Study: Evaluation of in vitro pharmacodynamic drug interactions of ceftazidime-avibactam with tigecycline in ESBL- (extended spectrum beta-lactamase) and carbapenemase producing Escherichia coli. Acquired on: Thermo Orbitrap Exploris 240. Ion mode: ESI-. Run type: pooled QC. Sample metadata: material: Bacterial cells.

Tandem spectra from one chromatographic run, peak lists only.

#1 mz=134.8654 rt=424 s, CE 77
[99.9259,1%], [134.8656,100%]

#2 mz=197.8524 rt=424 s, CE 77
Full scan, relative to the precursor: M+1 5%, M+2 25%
[45.9936,3%], [61.9885,100%], [197.8526,4%]

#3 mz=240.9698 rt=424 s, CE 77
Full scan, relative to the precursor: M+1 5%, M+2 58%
[59.0139,100%], [60.2866,3%], [64.0132,3%], [71.4986,3%], [82.5647,4%], [109.5020,3%], [196.5258,3%]

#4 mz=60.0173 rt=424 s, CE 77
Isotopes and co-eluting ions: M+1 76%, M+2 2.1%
[60.0173,100%]

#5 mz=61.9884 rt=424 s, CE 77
[45.9935,8%], [61.9885,100%]

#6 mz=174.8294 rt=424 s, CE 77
[42.1659,2%], [42.2164,2%], [52.6689,2%], [88.1635,2%], [121.7513,2%], [174.8288,100%]

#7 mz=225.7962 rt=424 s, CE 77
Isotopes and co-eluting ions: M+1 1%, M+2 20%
[123.9025,27%], [125.9001,100%], [127.8976,24%], [225.7965,21%]

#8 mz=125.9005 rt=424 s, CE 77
[56.5109,2%], [62.8000,2%], [77.5509,2%], [78.1146,2%], [99.5822,2%], [112.9830,2%], [125.9001,100%]

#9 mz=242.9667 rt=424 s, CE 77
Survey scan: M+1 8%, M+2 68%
[52.3782,5%], [59.0140,100%], [83.0143,4%], [108.0079,5%], [121.1941,5%]

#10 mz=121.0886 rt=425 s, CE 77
[121.0302,3%], [121.0888,100%]

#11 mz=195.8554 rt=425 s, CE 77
[61.9885,100%]

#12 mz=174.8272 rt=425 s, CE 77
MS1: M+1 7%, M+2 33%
[47.4263,2%], [49.6895,2%], [56.7800,2%], [93.5584,2%], [98.5399,2%], [104.7401,2%], [125.6035,2%], [147.5036,2%], [174.8287,100%]

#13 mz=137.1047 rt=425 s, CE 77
[43.9623,4%], [75.9037,4%], [137.1048,100%]

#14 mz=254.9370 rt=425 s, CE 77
[56.9627,14%], [117.0573,18%], [119.0732,100%], [127.8831,14%], [127.8956,16%], [147.1787,15%], [218.9611,42%], [254.9365,34%]

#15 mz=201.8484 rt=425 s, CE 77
[59.0141,6%], [61.9885,100%], [85.2283,4%], [87.6888,4%], [115.2554,4%], [123.9021,6%], [142.7944,4%], [148.6974,4%]

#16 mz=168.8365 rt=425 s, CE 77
[48.0707,1%], [136.1189,1%], [168.8366,100%]

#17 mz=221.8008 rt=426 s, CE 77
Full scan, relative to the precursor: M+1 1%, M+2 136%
[123.9022,100%], [221.8009,12%]

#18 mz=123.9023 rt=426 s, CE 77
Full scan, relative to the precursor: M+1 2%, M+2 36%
[40.0062,1%], [94.0305,1%], [117.1301,1%], [123.9023,100%]

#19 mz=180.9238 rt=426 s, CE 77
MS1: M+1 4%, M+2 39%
[41.0146,13%], [74.9727,6%], [83.0252,100%], [92.9773,9%], [101.9425,5%], [112.9230,13%], [180.9241,21%]

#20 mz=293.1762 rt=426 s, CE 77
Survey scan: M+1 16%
[62.9527,7%], [220.1475,48%], [221.1549,100%], [236.1045,53%]

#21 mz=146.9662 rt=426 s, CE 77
[56.9599,3%], [61.9885,100%]

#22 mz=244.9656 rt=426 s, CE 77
[59.0140,100%], [62.5646,7%], [64.0275,8%], [143.0096,7%], [159.6853,7%], [208.3618,7%]

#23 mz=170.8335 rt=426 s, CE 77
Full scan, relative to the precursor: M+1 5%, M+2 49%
[107.9620,1%], [108.1129,1%], [170.8336,100%]

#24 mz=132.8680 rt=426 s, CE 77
[132.8336,1%], [132.8409,1%], [132.8681,100%]

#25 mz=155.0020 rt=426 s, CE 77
[43.7902,100%], [44.9136,100%], [49.4240,86%], [60.9332,85%], [70.4954,84%], [73.3175,81%], [75.6904,91%], [88.1177,86%], [136.5783,80%]

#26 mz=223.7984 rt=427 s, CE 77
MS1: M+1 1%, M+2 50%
[123.9023,99%], [125.9000,100%], [223.7987,36%]

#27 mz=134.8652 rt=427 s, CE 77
[99.9262,1%], [134.8657,100%]

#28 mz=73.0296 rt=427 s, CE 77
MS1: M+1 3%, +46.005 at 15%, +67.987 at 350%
[53.4762,5%], [73.0297,100%]

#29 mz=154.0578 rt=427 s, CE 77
[40.9726,6%], [42.6707,6%], [43.7546,8%], [44.8542,7%], [47.9996,100%], [55.1389,7%], [65.7916,6%], [79.9736,8%], [81.4342,7%], [140.4995,6%]

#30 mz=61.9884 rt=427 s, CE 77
[45.9935,7%], [61.9885,100%]

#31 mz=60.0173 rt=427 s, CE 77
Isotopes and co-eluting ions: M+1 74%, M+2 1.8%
[60.0173,100%]

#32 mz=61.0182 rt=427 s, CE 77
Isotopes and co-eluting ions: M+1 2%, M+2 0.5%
[61.0182,100%]

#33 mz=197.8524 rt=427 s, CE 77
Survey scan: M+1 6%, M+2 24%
[45.9936,4%], [61.9885,100%]

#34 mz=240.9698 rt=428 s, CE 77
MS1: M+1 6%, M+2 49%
[59.0139,100%]

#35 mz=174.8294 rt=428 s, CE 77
[40.8566,1%], [42.7693,1%], [46.5386,1%], [59.0140,1%], [134.2177,1%], [141.7045,1%], [157.6227,1%], [174.8288,100%]

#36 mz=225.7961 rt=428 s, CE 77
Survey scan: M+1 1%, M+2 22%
[123.9023,23%], [125.9000,100%], [127.8976,24%], [225.7962,15%]

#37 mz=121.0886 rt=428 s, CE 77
[47.9634,1%], [100.8805,1%], [121.0887,100%]

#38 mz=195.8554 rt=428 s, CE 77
[45.9936,4%], [61.9885,100%], [114.0564,5%]

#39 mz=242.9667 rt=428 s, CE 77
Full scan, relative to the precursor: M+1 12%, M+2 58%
[50.0814,3%], [55.2014,3%], [59.0139,100%], [63.1979,3%], [92.5667,4%], [95.6316,3%], [129.7307,3%], [142.4643,3%]

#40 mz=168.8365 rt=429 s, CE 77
[70.1045,1%], [168.8366,100%]

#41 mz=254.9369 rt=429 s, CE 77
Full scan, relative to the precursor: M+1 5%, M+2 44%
[117.0580,12%], [119.0730,100%], [152.8928,5%], [173.9677,5%], [195.8826,5%], [216.9637,17%], [218.9596,37%], [254.9365,26%]

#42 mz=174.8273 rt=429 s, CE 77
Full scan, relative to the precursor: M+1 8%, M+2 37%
[52.3726,2%], [110.4757,2%], [124.3225,2%], [157.7697,2%], [166.7979,2%], [174.8288,100%]

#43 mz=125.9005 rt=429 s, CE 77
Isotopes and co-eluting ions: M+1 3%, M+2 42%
[46.4210,1%], [61.9264,1%], [69.7728,2%], [125.9001,100%]

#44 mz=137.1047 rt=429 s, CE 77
[89.0067,4%], [94.9808,4%], [125.1384,4%], [137.1048,100%]

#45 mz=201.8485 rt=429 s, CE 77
[48.2782,3%], [59.0140,4%], [61.9885,100%], [62.9107,3%], [68.6289,4%], [115.2380,3%]

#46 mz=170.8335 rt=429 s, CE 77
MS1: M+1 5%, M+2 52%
[127.0763,1%], [137.0112,1%], [170.8336,100%]

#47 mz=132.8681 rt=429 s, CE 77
[132.8433,1%], [132.8472,1%], [132.8682,100%], [132.8949,1%]

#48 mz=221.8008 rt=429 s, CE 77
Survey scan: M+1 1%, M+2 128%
[123.9023,100%], [221.8010,12%]

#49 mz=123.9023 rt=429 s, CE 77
[79.1528,1%], [92.3628,1%], [123.9024,100%]

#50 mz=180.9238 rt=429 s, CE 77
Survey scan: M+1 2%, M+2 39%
[41.0146,10%], [83.0253,100%], [100.0621,5%], [102.0267,5%], [112.9231,12%], [180.9238,15%]

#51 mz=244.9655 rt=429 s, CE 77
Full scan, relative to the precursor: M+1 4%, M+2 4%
[59.0139,100%], [142.6570,4%]

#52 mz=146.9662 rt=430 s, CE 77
[45.9936,5%], [61.9885,100%]

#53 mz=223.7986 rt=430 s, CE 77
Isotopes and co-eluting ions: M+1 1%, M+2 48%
[123.9023,100%], [125.9001,99%], [223.7988,24%]

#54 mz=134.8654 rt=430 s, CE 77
[134.8380,1%], [134.8656,100%], [134.8929,4%]

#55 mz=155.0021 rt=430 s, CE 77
[40.1253,67%], [44.2965,71%], [49.6129,77%], [57.9758,100%], [61.1908,67%], [62.9462,67%], [65.3721,71%], [70.1275,71%], [77.8175,70%], [90.2077,64%], [91.2080,62%], [122.8644,70%]

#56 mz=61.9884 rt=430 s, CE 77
[45.9935,7%], [61.9885,100%]

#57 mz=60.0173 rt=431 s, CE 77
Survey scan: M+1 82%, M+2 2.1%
[60.0173,100%]

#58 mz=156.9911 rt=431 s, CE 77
[59.0140,100%], [112.9231,16%], [119.9130,4%]

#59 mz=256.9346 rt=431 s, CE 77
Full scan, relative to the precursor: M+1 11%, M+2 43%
[61.0073,6%], [106.9558,8%], [117.0575,15%], [119.0731,100%], [218.9606,12%], [220.9590,34%], [256.9362,25%]

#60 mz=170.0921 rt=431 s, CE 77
[72.0092,89%], [132.1210,45%], [153.0653,100%], [170.0912,50%]

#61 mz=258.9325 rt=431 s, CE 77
[56.3666,18%], [60.5890,18%], [71.2330,20%], [71.7078,20%], [99.2943,21%], [119.0733,100%], [122.7343,21%], [220.9597,31%], [258.9323,34%]

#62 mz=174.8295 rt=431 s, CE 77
[59.0141,2%], [102.8640,2%], [166.2179,2%], [174.8287,100%]

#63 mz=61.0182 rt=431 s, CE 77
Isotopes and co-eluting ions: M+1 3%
[61.0182,100%]
